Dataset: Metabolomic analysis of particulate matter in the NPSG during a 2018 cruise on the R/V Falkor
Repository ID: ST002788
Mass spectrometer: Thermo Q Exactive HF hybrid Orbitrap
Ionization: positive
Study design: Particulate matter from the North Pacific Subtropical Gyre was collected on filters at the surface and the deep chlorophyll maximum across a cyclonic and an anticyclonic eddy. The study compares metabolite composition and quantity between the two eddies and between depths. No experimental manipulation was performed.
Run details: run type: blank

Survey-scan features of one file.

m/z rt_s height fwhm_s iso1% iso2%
653.796 1220 1.5e5 19 - -
253.932 1220 1.5e5 14 - -
748.831 1221 1.8e5 4 - -
790.823 1221 1.8e5 11 - -
737.779 1221 1.7e5 19 - -
846.747 1222 2.9e5 18 - -
127.970 1222 1.1e5 6 - -
128.845 1223 2.5e5 28 - -
73.532 1223 2.3e5 10 - -
594.832 1223 2.1e5 67 - -
358.854 1223 2.1e5 11 - -
717.771 1223 2.0e5 8 - -
768.779 1223 2.0e5 15 - -
838.767 1223 1.9e5 21 - -
814.275 1223 1.8e5 22 - -
538.814 1223 1.8e5 9 - -
638.800 1223 1.3e5 8 - -
571.348 1224 2.7e5 21 - -
227.315 1224 2.5e5 27 - -
209.973 1224 2.4e5 28 - -
129.062 1224 2.3e5 31 - -
615.310 1224 2.1e5 19 - -
820.730 1224 1.7e5 10 - -
547.833 1225 1.9e5 24 - -
382.904 1226 3.0e5 76 - -
797.808 1226 2.2e5 18 - -
610.803 1226 1.8e5 6 - -
338.341 1226 1.7e5 5 - -
106.972 1226 1.7e5 15 - -
832.813 1226 1.5e5 7 - -
731.762 1226 2.9e5 32 - -
613.840 1226 2.7e5 40 - -
516.833 1226 2.1e5 10 - -
660.779 1226 2.0e5 49 - -
421.871 1226 1.8e5 6 - -
542.319 1227 2.6e5 45 - -
129.062 1227 2.5e5 56 - -
874.305 1227 2.0e5 9 - -
518.367 1227 1.8e5 6 - -
664.788 1227 1.7e5 10 - -
531.329 1228 1.8e5 11 - -
83.038 1228 1.7e5 11 - -
612.868 1229 2.3e5 79 - -
865.785 1229 2.1e5 4 - -
798.748 1229 1.9e5 6 - -
253.105 1229 1.6e5 9 - -
604.319 1230 3.0e5 33 - -
790.322 1230 3.0e5 48 - -
784.743 1230 2.5e5 44 - -
423.880 1230 2.0e5 23 - -
822.745 1230 1.9e5 32 - -
124.087 1230 1.8e5 12 - -
842.709 1230 1.7e5 6 - -
398.847 1230 1.4e5 12 - -
128.845 1231 2.7e5 33 - -
827.738 1231 2.3e5 30 - -
65.020 1231 2.1e5 32 - -
845.277 1231 2.0e5 19 - -
615.312 1232 2.2e5 18 - -
699.294 1232 2.1e5 10 - -
253.932 1232 1.4e5 4 - -
80.954 1232 1.1e5 11 - -
591.858 1233 3.0e5 7 - -
127.970 1233 2.4e5 24 - -
740.817 1233 2.0e5 44 - -
542.819 1233 1.2e5 6 - -
273.738 1233 1.2e5 8 - -
276.090 1233 1.2e5 13 - -
686.760 1233 1.2e5 7 - -
877.747 1234 2.6e5 47 - -
227.314 1234 2.4e5 33 - -
646.310 1234 1.7e5 20 - -
778.794 1234 1.4e5 9 - -
357.908 1235 2.6e5 35 - -
856.267 1235 2.2e5 12 - -
664.850 1235 2.1e5 22 - -
103.051 1235 1.4e5 6 - -
105.988 1236 2.7e5 29 - -
213.939 1236 2.2e5 45 - -
719.803 1236 1.6e5 18 - -
765.742 1236 1.5e5 12 - -
587.851 1236 1.3e5 7 - -
722.780 1236 1.3e5 4 - -
315.906 1237 2.3e5 37 - -
531.816 1238 2.9e5 4 - -
748.832 1238 2.3e5 22 - -
772.285 1238 1.8e5 7 - -
820.292 1238 1.2e5 7 - -
593.806 1239 2.7e5 64 - -
436.356 1239 2.6e5 5 - -
248.931 1239 2.4e5 26 - -
595.301 1239 2.2e5 10 - -
438.865 1239 1.7e5 19 - -
233.992 1239 1.6e5 33 - -
761.293 1240 2.9e5 41 105 -
753.746 1240 2.7e5 32 - -
797.808 1240 2.5e5 43 - -
211.952 1240 2.0e5 32 - -
857.738 1240 1.9e5 20 - -
758.728 1240 1.9e5 11 - -
